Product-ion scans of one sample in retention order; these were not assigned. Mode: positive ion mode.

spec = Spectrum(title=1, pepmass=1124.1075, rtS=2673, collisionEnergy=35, mz=np.array([488.2569,498.5303,892.1855,990.2716,992.3796,1045.7548,1051.1174,1087.3807,1088.1089,1106.1733,1109.5476,1115.8638]), rel=np.array([63,33,59,20,100,15,51,39,10,39,15,58]))

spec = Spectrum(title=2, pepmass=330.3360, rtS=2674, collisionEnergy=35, mz=np.array([102.0657,106.1086,284.2468,286.3169,289.0146,312.3515,313.3232]), rel=np.array([5,6,2,6,5,100,3]))

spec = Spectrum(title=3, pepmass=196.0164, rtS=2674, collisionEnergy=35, mz=np.array([89.0904,113.0222,124.1256,133.0801,134.1771,136.1190,138.0216,139.0463,150.0690,152.0488,153.0592,154.9260,161.1357,163.1966,168.0024,177.1185,178.0360]), rel=np.array([2,5,11,2,2,4,100,20,2,8,4,93,3,2,4,5,16]))

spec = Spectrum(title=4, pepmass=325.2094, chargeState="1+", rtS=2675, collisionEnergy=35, mz=np.array([212.1449,213.0132,268.1512,269.2361,307.2585]), rel=np.array([3,3,77,100,4]))

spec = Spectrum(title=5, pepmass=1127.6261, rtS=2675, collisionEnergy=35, mz=np.array([896.2146,1091.2952]), rel=np.array([63,100]))

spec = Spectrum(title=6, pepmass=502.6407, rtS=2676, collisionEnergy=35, mz=np.array([165.1428,222.1358,308.3600,327.9008,345.2299,359.9051,375.9022,416.3798,417.4642,426.1620,429.4143,432.0656,438.0932,441.0533,442.8496,456.9422,459.3407,460.4765,466.3980,483.1869,484.4074,485.2384]), rel=np.array([3,7,9,3,15,6,6,6,6,6,3,6,14,8,13,11,8,13,5,31,61,100]))

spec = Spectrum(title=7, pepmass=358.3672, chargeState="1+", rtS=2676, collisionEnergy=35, mz=np.array([102.1137,106.0325,120.9537,132.8371,161.0849,219.1241,262.1921,269.3232,275.8540,285.3024,296.3528,299.3571,313.3594,317.8958,319.0705,322.6835,324.2350,326.9892,331.3959,335.6890,336.7200,344.2058]), rel=np.array([22,100,5,4,3,3,4,3,4,5,95,5,16,21,8,25,3,12,5,4,4,5]))

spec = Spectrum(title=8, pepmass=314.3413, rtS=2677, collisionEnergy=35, mz=np.array([268.2193,273.0221,296.3462,297.0562]), rel=np.array([3,5,100,3]))

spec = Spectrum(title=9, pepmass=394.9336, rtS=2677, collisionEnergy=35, mz=np.array([126.9789,147.0018,159.1127,161.1240,173.1503,212.8130,255.1367,261.2119,265.0630,299.1921,301.1085,320.1604,331.1653,339.2373,348.1707,349.2364,352.2187,353.8927,366.3513,366.9591,376.2555,377.3614]), rel=np.array([7,8,10,7,7,8,15,6,6,5,6,6,10,20,9,8,14,15,8,15,25,100]))

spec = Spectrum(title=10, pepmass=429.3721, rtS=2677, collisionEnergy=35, mz=np.array([157.1691,161.1238,175.1320,187.1968,211.2126,221.2715,229.1513,235.1369,247.2496,261.2700,271.2771,275.3354,289.1588,303.2748,315.3609,341.3369,371.3481,382.4484,385.3493,387.2062,410.8719,411.4907]), rel=np.array([5,7,4,6,4,10,4,13,6,10,8,8,6,11,6,7,6,4,4,6,27,100]))

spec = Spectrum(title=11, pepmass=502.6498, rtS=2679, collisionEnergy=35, mz=np.array([156.9537,221.1540,295.3277,310.3760,313.2039,354.1519,359.1807,378.4497,402.6836,448.9393,456.2953,457.2068,458.7359,461.0230,462.7613,464.9129,473.1563,476.0300,484.1695,485.3099,490.5859,493.3498]), rel=np.array([6,6,4,4,6,7,8,7,15,6,19,19,11,4,8,8,4,4,33,100,4,22]))

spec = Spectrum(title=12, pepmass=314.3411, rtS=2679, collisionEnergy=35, mz=np.array([273.0426,286.3471,296.3196,297.2368]), rel=np.array([4,56,100,3]))

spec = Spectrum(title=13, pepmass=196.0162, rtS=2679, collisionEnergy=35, mz=np.array([80.9719,110.1298,113.0603,133.0153,134.0531,134.8534,138.0430,139.0473,151.1667,152.0500,153.0659,154.9079,168.1566,178.1541]), rel=np.array([3,3,3,12,3,3,100,18,6,5,8,90,2,8]))

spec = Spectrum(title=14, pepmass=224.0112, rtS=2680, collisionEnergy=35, mz=np.array([137.9560,151.9790,153.0286,154.1800,167.1104,181.1880,182.9400,186.8734,200.8374,205.0891,206.1209,207.1001,208.2617]), rel=np.array([3,8,16,3,5,2,100,2,10,10,12,17,3]))

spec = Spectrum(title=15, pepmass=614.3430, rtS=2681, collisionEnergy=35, mz=np.array([255.1372,298.0712,308.7014,403.3094,451.9367,454.4276,481.5573,537.0850,549.6466,556.2029,568.0041,569.3996,571.9813,572.7863,576.1295,579.3804,582.6740,584.9033,596.2385,597.4167,598.2290,599.2201]), rel=np.array([5,8,6,9,5,21,18,5,9,4,4,13,6,12,7,7,14,5,100,28,11,4]))

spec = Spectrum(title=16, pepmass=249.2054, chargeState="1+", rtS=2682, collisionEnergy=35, mz=np.array([100.9766,115.0150,117.0353,172.9425,175.0894,191.0341,193.0333,203.0679,206.9025,208.0130,208.9743,221.2326,226.1385,231.1391]), rel=np.array([6,32,13,100,11,3,6,10,4,6,3,5,2,27]))

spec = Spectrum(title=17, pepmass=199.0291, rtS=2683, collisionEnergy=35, mz=np.array([68.9912,71.0127,72.0399,79.0751,80.9989,83.0319,85.9790,92.9951,94.8850,96.0449,96.9849,100.0121,106.8913,111.0439,114.0328,120.9639,125.1079,156.1617,157.9591,163.1174,180.1802,181.0678]), rel=np.array([13,3,4,5,14,25,7,13,15,3,22,8,17,14,7,14,4,4,100,5,4,12]))

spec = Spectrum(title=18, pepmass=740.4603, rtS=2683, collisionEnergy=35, mz=np.array([333.2479,353.1555,441.4727,466.2917,485.3267,558.3392,593.4986,598.5355,635.3851,677.6848,682.1730,705.6609,723.3400]), rel=np.array([2,4,4,4,2,3,5,3,4,2,4,6,100]))

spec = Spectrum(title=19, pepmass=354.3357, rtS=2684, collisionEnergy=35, mz=np.array([116.0335,171.1152,238.9836,240.2755,259.8923,267.0822,281.2504,293.7089,308.2397,309.3629,310.9527,312.9228,313.9159,318.1172,319.6840,330.7899,336.2854,337.2870,338.2276,339.0189,342.8092,345.7057]), rel=np.array([3,5,3,3,4,6,3,3,4,9,4,29,5,7,4,3,100,34,3,3,4,5]))

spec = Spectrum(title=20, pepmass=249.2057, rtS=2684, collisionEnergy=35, mz=np.array([101.0141,115.0438,116.9244,173.0488,175.0699,191.1271,192.9830,202.9939,205.0837,207.9383,208.9540,221.0858,231.1039,233.0458]), rel=np.array([7,29,11,100,7,5,6,3,3,6,2,7,28,2]))

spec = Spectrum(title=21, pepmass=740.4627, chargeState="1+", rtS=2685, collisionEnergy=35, mz=np.array([309.3767,353.1581,397.2709,415.5051,441.1124,485.0873,573.2034,635.4698,660.6885,694.2092,708.4172,721.9799,723.4302,731.0532]), rel=np.array([8,2,5,3,3,5,3,2,3,2,4,2,100,4]))

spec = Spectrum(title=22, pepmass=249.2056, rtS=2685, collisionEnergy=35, mz=np.array([100.9408,114.8376,117.0629,133.1070,144.0946,172.9478,174.9880,190.9290,193.0333,203.1679,207.0733,207.9703,213.2451,221.0681,231.1458]), rel=np.array([5,35,11,2,3,100,12,2,5,3,3,7,2,7,21]))

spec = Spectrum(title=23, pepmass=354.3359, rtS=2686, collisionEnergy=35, mz=np.array([101.9801,176.9903,260.1038,282.7131,297.1616,300.2469,308.3812,309.2828,311.3348,312.3713,313.0042,313.9515,318.2030,323.2027,327.3657,330.7620,333.9677,335.7433,336.4064,337.2368,338.1621,339.1956]), rel=np.array([6,3,3,3,5,4,14,8,4,17,6,3,4,4,5,8,4,29,100,23,3,7]))

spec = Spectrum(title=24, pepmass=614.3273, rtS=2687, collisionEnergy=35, mz=np.array([251.2171,287.2734,307.3598,316.2813,330.3265,341.2911,415.1433,434.0967,437.5120,462.0132,486.8130,493.2896,524.1686,550.9847,568.0479,576.1916,577.4211,582.2348,585.6650,593.9903,596.0754,597.1232]), rel=np.array([13,7,19,28,16,11,9,7,10,16,10,10,7,11,35,14,13,13,52,7,100,32]))

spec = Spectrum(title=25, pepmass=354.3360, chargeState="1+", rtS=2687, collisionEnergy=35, mz=np.array([102.0034,112.0700,116.0133,118.9738,146.1084,157.0413,169.1822,213.0030,252.9901,256.2335,267.1248,270.2546,284.7664,311.3182,312.9415,313.9608,322.2321,331.0006,333.4095,336.2370,337.3794,338.8075]), rel=np.array([5,3,3,3,3,3,3,3,7,4,5,3,3,6,26,4,6,5,13,100,11,5]))

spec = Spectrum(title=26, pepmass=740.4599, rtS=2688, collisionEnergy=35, mz=np.array([219.0914,353.0744,397.1803,440.9191,634.8872,654.6527,679.0989,688.6009,705.4340,712.6506,718.9193,722.0917,723.3454]), rel=np.array([4,4,3,4,2,3,2,2,2,2,4,6,100]))

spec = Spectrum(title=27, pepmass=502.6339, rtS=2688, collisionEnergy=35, mz=np.array([205.1925,212.7787,235.1381,351.0115,358.4016,379.8014,398.9675,400.3528,412.1394,433.1280,441.5013,448.8248,459.1047,460.9906,465.8789,466.9067,470.5203,474.5531,483.1223,484.4194,485.3688,493.0670]), rel=np.array([15,12,11,8,22,11,13,8,9,9,36,20,18,8,9,14,8,8,20,32,100,34]))

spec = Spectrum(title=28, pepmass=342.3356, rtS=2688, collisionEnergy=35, mz=np.array([324.3332]), rel=np.array([100]))

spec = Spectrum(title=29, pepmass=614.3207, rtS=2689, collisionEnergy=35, mz=np.array([341.3682,346.9805,354.9975,374.2018,385.0845,418.7343,459.2724,494.0154,508.3846,513.1379,521.2239,524.2823,557.7885,567.9360,569.0142,569.7748,572.7809,573.7223,577.0538,596.1771,596.8088,597.4385]), rel=np.array([19,18,21,40,30,21,55,28,18,19,46,18,18,52,27,49,96,18,21,100,74,100]))

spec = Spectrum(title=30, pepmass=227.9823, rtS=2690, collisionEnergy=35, mz=np.array([170.0569,186.8809,200.1833,210.0792]), rel=np.array([2,100,2,7]))

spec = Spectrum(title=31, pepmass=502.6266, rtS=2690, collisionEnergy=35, mz=np.array([280.9591,342.2023,344.9890,347.1975,358.3314,359.2126,417.3537,440.8576,444.8922,447.3623,461.3134,466.2673,468.2536,470.9139,475.0015,483.8189,485.1318]), rel=np.array([3,2,4,3,3,6,5,7,4,3,3,12,12,5,4,18,100]))

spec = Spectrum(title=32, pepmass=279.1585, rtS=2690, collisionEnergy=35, mz=np.array([149.0213,159.1693,167.0284,204.8582,233.2101,235.1372,237.0326,238.0616,243.2505,251.2489,261.1107,266.9719]), rel=np.array([22,3,15,100,3,2,2,11,3,5,17,2]))

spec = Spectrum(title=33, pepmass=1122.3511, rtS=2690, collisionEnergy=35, mz=np.array([453.7796,554.7604,666.3569,667.2911,678.1986,758.1144,766.1110,767.2944,778.2843,790.3342,858.1892,878.1091,879.1204,890.1216,891.1298,970.3160,990.2719,991.2089]), rel=np.array([10,4,3,9,3,5,8,8,30,3,7,22,4,63,15,7,100,20]))

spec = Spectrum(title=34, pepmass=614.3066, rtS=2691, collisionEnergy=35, mz=np.array([242.8119,398.1198,412.2013,413.3975,414.8087,459.1677,464.3865,481.4268,492.3968,509.2625,518.3837,521.0963,525.4601,527.3448,555.4738,567.3182,568.2180,568.9607,572.8693,589.2116,596.2100,597.3633]), rel=np.array([20,9,13,29,10,16,10,14,10,68,10,27,40,20,17,21,44,17,33,14,100,44]))

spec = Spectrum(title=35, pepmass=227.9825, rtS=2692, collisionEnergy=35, mz=np.array([186.9648,209.2008,210.1897]), rel=np.array([100,2,7]))

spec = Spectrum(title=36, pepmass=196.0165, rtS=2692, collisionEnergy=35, mz=np.array([97.0753,110.0230,113.0850,124.0135,135.0105,136.1317,138.0681,139.0994,151.1973,152.1405,153.1775,154.8829,160.9911,162.9128,167.0957,172.8598,178.1770,179.0258]), rel=np.array([2,4,3,4,2,3,100,14,4,7,4,76,2,3,2,5,13,4]))

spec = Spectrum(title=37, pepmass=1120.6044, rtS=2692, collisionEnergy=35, mz=np.array([646.2409,790.2640,878.3417,990.2517,993.3857,1020.5474,1074.7991,1097.1064,1102.9050]), rel=np.array([48,28,69,100,26,40,80,57,34]))

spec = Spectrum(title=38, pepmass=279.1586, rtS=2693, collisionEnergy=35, mz=np.array([148.9232,166.9443,192.8264,200.7808,204.7919,207.2119,221.0964,232.9721,237.8336,243.2062,250.9577,261.2255]), rel=np.array([25,16,2,3,100,4,4,3,7,3,2,15]))

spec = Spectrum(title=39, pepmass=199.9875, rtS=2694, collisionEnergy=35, mz=np.array([158.9608]), rel=np.array([100]))

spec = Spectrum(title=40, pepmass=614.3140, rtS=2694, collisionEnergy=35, mz=np.array([313.2046,314.2903,322.9117,325.3680,379.1624,414.1151,459.3083,462.2916,521.2512,525.5387,551.7717,558.0869,567.8299,572.2753,573.0864,578.3320,585.6003,596.0108,596.7698,597.6545,598.4326,605.8750]), rel=np.array([7,7,7,8,7,10,10,9,14,8,13,7,37,25,10,9,8,100,40,44,22,10]))

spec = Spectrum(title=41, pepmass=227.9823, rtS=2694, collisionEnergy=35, mz=np.array([186.9622,200.0884,210.1023]), rel=np.array([100,2,9]))

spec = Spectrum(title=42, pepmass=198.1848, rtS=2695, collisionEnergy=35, mz=np.array([67.0701,69.0412,78.9756,80.9577,83.0124,86.0089,93.0613,95.0505,97.0421,100.0422,106.0206,106.9770,108.9790,111.0209,113.9628,121.0084,125.0788,128.0841,142.0927,157.0417,162.9799,180.0969]), rel=np.array([21,45,29,49,84,20,41,54,100,36,17,66,16,31,29,61,18,29,15,79,15,56]))

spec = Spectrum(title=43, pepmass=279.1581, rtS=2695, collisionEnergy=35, mz=np.array([95.0121,148.9973,166.9860,204.9658,217.2528,219.0589,221.1370,236.9194,238.0016,243.1712,250.9988,261.1100]), rel=np.array([2,27,18,100,3,3,3,5,13,5,4,24]))

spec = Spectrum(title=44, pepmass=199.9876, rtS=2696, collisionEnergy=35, mz=np.array([158.9137]), rel=np.array([100]))

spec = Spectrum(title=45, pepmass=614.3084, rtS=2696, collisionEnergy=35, mz=np.array([243.2037,266.2771,307.7319,347.3869,415.9728,427.0858,442.7343,463.0994,488.3964,521.1654,551.4066,567.6500,569.4417,571.5383,578.8104,585.6415,591.7349,593.8703,595.5884,596.4179,597.3125,605.4257]), rel=np.array([8,9,13,10,12,17,9,23,15,12,14,74,13,9,24,28,15,9,34,100,46,20]))

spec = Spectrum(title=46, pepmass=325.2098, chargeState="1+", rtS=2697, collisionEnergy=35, mz=np.array([212.0821,268.1717,269.2502,283.9111,307.3680]), rel=np.array([2,80,100,3,8]))

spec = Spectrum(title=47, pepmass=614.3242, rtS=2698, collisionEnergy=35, mz=np.array([252.1279,264.9622,279.2168,298.9493,397.2834,430.4798,459.3527,482.1852,508.3135,517.5700,520.3962,521.6213,527.4384,543.1442,564.2650,567.3839,570.8196,572.9210,576.2383,596.1815,597.2936,605.1644]), rel=np.array([7,6,9,11,6,33,8,7,13,7,14,17,11,12,8,11,19,23,15,100,68,17]))

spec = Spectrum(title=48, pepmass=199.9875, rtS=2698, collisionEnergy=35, mz=np.array([158.8967]), rel=np.array([100]))

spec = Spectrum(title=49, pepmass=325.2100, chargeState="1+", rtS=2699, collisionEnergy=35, mz=np.array([211.9937,213.0557,268.1815,269.2603,307.1398]), rel=np.array([3,3,73,100,8]))

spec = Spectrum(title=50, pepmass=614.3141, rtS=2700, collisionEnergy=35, mz=np.array([199.2137,221.1351,252.9830,327.3363,351.2900,360.1834,387.4323,395.8636,439.4395,441.1034,492.3003,542.2776,558.0488,570.2647,577.5612,578.4397,579.1114,585.7307,586.7405,590.7213,595.9752,597.1600]), rel=np.array([27,24,9,10,13,12,10,8,25,15,8,11,15,9,8,13,8,14,17,11,100,40]))

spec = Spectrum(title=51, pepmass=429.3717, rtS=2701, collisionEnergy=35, mz=np.array([148.8364,161.1317,175.0158,203.0306,207.2440,229.2033,235.0313,245.2729,247.1798,253.1418,270.7858,289.2003,294.2765,303.1263,313.3100,331.1714,340.9699,365.1896,371.3468,387.9684,393.4153,411.3485]), rel=np.array([3,3,4,9,5,3,11,6,9,3,5,21,4,3,4,5,19,4,5,5,29,100]))

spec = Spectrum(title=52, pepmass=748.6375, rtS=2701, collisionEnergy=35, mz=np.array([277.3402,394.1872,425.2142,467.2180,489.9439,666.9625,678.5637,685.4795,703.0370,704.8037,707.3222,712.3389,726.4925,730.1158,730.9678,731.9125]), rel=np.array([10,15,11,36,12,10,11,13,14,36,10,67,52,100,36,10]))

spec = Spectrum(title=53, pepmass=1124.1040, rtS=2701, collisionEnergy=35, mz=np.array([655.0535,778.0730,879.2611,890.8112,990.9148,991.5559,992.2898,1014.5493,1087.8595,1096.6001,1106.6628]), rel=np.array([29,26,20,48,64,68,79,70,11,33,100]))

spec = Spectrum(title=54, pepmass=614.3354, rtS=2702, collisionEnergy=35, mz=np.array([175.1125,281.0103,287.0435,324.1621,329.1783,337.2886,353.0872,359.3550,371.3996,391.0007,404.2664,433.9136,456.3243,512.0286,555.5676,560.7431,568.3509,573.1518,595.7711,596.4518,597.3691,602.3696]), rel=np.array([28,17,71,37,28,21,19,18,20,17,28,98,17,35,21,20,63,88,67,62,100,29]))

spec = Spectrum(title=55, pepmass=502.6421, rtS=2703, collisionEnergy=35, mz=np.array([305.1905,321.3786,328.1393,357.8528,359.0616,359.7817,389.9717,413.3637,425.2014,439.2881,441.3947,456.4854,461.2993,466.0400,467.4644,474.1975,478.7691,483.1355,484.3688,485.4464,487.2867,494.4887]), rel=np.array([6,13,6,6,22,19,7,7,5,7,19,9,10,45,11,5,11,10,23,100,23,7]))

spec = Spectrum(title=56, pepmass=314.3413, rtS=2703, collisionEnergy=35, mz=np.array([129.0481,154.0964,183.1677,187.0795,190.0084,197.1588,213.2428,233.0829,250.9863,252.9981,268.2371,269.2989,271.0276,272.0857,273.0453,278.1320,279.0694,282.7557,297.3441,300.8201,305.2320,305.9330]), rel=np.array([8,9,8,8,13,11,12,11,7,9,58,33,13,20,100,8,16,9,49,13,18,39]))

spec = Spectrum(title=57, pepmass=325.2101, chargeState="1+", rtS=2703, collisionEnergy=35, mz=np.array([212.0535,213.1927,268.1792,269.1815,307.3345]), rel=np.array([4,4,90,100,5]))

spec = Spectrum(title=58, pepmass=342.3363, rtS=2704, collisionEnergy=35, mz=np.array([296.3164,300.6805,314.3914,324.3431]), rel=np.array([3,3,100,74]))

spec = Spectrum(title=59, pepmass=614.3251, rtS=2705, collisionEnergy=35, mz=np.array([287.0719,313.3806,314.1431,336.2397,345.3187,357.3291,371.4534,415.1649,443.4409,494.4649,497.3807,523.6766,556.6241,568.2622,570.4172,572.6486,578.4814,585.1699,593.7386,595.6701,596.4621,597.3160]), rel=np.array([12,11,8,17,9,21,18,13,7,7,11,7,8,18,21,13,17,10,19,83,100,43]))

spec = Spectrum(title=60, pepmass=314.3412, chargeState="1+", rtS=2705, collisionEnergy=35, mz=np.array([272.9521,296.3406]), rel=np.array([7,100]))

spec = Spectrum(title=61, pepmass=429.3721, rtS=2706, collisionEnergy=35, mz=np.array([175.0831,217.1645,221.2141,229.2524,235.2662,247.2579,255.0841,257.3228,259.2987,261.2521,271.2976,288.3119,289.3600,299.3665,309.2843,333.3552,341.1584,383.1839,387.7050,393.4256,410.8035,411.4726]), rel=np.array([13,8,10,9,42,10,8,14,7,12,9,8,32,9,10,15,31,14,11,51,31,100]))

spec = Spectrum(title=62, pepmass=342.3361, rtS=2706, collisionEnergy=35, mz=np.array([299.1406,301.2234,324.3892,325.3751]), rel=np.array([2,5,100,3]))

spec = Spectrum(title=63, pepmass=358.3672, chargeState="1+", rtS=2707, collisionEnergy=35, mz=np.array([106.0205,340.3750,341.4073]), rel=np.array([4,100,7]))

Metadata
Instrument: LTQ-FT (Thermo Fisher Scientific)
Sample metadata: blank injection
Data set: LC-MS analysis of parsley
